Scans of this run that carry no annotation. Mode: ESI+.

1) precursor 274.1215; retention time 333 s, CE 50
62.2014 | 73
126.9807 | 74
139.0325 | 100
177.5901 | 69

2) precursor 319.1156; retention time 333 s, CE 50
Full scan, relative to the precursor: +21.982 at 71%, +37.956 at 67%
77.0765 | 94
94.7688 | 100
300.7651 | 87
311.0720 | 89

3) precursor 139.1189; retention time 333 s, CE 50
47.0531 | 9
74.0865 | 14
92.1101 | 100
139.1196 | 5

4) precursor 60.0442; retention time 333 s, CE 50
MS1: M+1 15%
43.0178 | 39
60.0443 | 100

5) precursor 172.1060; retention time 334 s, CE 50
58.0650 | 100
67.0543 | 60
109.1011 | 42
126.1007 | 58
167.8859 | 30

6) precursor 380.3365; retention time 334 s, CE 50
88.6958 | 65
91.5322 | 66
103.5440 | 70
128.2492 | 69
198.6317 | 66
219.8001 | 77
238.2361 | 100

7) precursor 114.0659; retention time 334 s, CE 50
44.0494 | 81
114.0660 | 100

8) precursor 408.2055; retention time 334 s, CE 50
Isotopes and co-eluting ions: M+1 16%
86.9648 | 29
116.9923 | 31
122.0716 | 100
165.9779 | 32

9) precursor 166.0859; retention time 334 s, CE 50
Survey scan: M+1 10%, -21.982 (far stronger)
43.5492 | 9
43.6218 | 8
45.5831 | 8
55.5582 | 10
77.7573 | 9
83.4753 | 10
96.7653 | 9
108.6745 | 11
109.6526 | 10
120.0806 | 56
131.9437 | 10
153.3023 | 9
166.0842 | 100

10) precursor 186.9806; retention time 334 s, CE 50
43.1639 | 88
64.1744 | 87
80.9921 | 92
118.5698 | 91
177.9140 | 100

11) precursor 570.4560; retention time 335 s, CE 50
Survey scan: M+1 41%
60.7477 | 98
65.0738 | 92
89.0601 | 100
96.3624 | 83
141.7215 | 82
377.6146 | 91

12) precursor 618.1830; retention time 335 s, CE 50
147.6979 | 21
501.1377 | 100
560.1537 | 45

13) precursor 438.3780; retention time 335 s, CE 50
51.9939 | 98
52.3936 | 96
59.4966 | 82
65.1734 | 87
67.5295 | 100
89.0600 | 97
171.5095 | 89
262.4132 | 96

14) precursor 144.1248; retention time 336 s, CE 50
58.0650 | 100
84.0806 | 82
102.0549 | 12
144.1253 | 10

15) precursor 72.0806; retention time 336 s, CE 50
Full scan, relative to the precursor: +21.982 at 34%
44.0493 | 22
72.0806 | 100

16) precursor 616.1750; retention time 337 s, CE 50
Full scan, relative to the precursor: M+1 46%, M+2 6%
468.1053 | 6
482.1148 | 9
483.1262 | 14
496.1325 | 4
497.1413 | 47
498.1495 | 79
557.1624 | 72
616.1750 | 100

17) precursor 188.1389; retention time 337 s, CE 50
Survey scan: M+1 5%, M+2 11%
45.5879 | 81
57.2135 | 84
124.0346 | 100
153.5186 | 84
169.5687 | 92
184.4737 | 90

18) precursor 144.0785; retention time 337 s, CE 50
58.0650 | 100
84.0806 | 74
102.0547 | 12
144.0780 | 8

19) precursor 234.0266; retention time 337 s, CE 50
52.1615 | 100
63.0371 | 95
101.3474 | 94
106.6009 | 89

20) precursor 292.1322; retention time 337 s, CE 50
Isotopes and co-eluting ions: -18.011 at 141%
52.8262 | 97
61.2539 | 85
65.4253 | 100
104.5869 | 94
134.5121 | 88
176.0070 | 91

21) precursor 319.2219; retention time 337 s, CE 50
86.0969 | 91
95.9390 | 70
99.0196 | 70
176.1278 | 100
207.0420 | 95
315.3740 | 81

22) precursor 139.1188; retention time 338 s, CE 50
47.0532 | 8
74.0866 | 14
92.1102 | 100
139.1192 | 5

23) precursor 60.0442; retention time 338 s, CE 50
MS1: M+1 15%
43.0178 | 34
60.0443 | 100

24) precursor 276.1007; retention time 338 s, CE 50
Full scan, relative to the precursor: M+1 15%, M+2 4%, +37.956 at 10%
65.6446 | 56
79.5089 | 55
104.5347 | 54
112.8975 | 53
145.2347 | 61
168.3643 | 63
201.0888 | 100
252.4040 | 63
264.4650 | 62

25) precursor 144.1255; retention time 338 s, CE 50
58.0650 | 100
84.0806 | 84
102.0549 | 16
144.1255 | 10

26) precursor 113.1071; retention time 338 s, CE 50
60.1762 | 6
113.1072 | 100

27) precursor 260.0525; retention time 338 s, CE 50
70.0408 | 87
113.5729 | 100
118.0584 | 85
166.0006 | 87

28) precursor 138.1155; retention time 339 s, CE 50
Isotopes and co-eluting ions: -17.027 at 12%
46.0499 | 7
47.0533 | 12
60.9894 | 7
73.0833 | 14
91.1068 | 100
91.1131 | 14
92.1102 | 45
106.9422 | 8

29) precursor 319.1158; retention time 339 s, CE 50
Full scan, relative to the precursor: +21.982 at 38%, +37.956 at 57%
77.9856 | 65
161.0353 | 80
176.1284 | 100
233.9762 | 68

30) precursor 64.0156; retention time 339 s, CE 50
50.5657 | 100
55.7817 | 81

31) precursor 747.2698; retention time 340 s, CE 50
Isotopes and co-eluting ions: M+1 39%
94.1105 | 7
312.9565 | 6
497.1449 | 20
498.1485 | 37
557.1634 | 59
577.5497 | 8
616.1759 | 100

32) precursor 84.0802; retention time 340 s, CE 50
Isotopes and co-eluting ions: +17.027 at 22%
42.0338 | 100
61.9752 | 23
84.0809 | 92

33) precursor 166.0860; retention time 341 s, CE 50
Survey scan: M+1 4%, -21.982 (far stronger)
95.0487 | 5
120.0808 | 27
124.9967 | 6
166.0836 | 100

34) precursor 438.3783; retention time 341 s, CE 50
55.8830 | 89
83.1354 | 97
119.1857 | 95
161.1505 | 100

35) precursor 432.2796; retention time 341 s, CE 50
65.6004 | 81
68.8296 | 93
94.7323 | 79
97.3956 | 92
109.6938 | 100

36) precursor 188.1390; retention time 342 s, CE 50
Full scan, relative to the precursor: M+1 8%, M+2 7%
74.1372 | 31
118.0657 | 73
119.5078 | 29
146.0598 | 100

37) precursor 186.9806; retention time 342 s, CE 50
50.0424 | 91
106.0458 | 74
119.9750 | 100
153.8518 | 78

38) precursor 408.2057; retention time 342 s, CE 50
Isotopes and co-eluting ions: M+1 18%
119.1003 | 88
122.0710 | 100
279.7851 | 84
301.0090 | 86
325.1305 | 79
333.8513 | 83

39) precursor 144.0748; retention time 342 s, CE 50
58.0650 | 100
84.0806 | 81
102.0549 | 11
144.0723 | 10
144.0778 | 9

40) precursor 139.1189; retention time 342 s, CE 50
47.0532 | 7
74.0866 | 14
92.1101 | 100
139.1215 | 9

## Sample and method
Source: Homo sapiens (uninfected)
MS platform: Thermo Orbitrap Exploris 240
Health: uninfected
Time: 12 h
Dose: 41 µM
Material: red blood cells
Run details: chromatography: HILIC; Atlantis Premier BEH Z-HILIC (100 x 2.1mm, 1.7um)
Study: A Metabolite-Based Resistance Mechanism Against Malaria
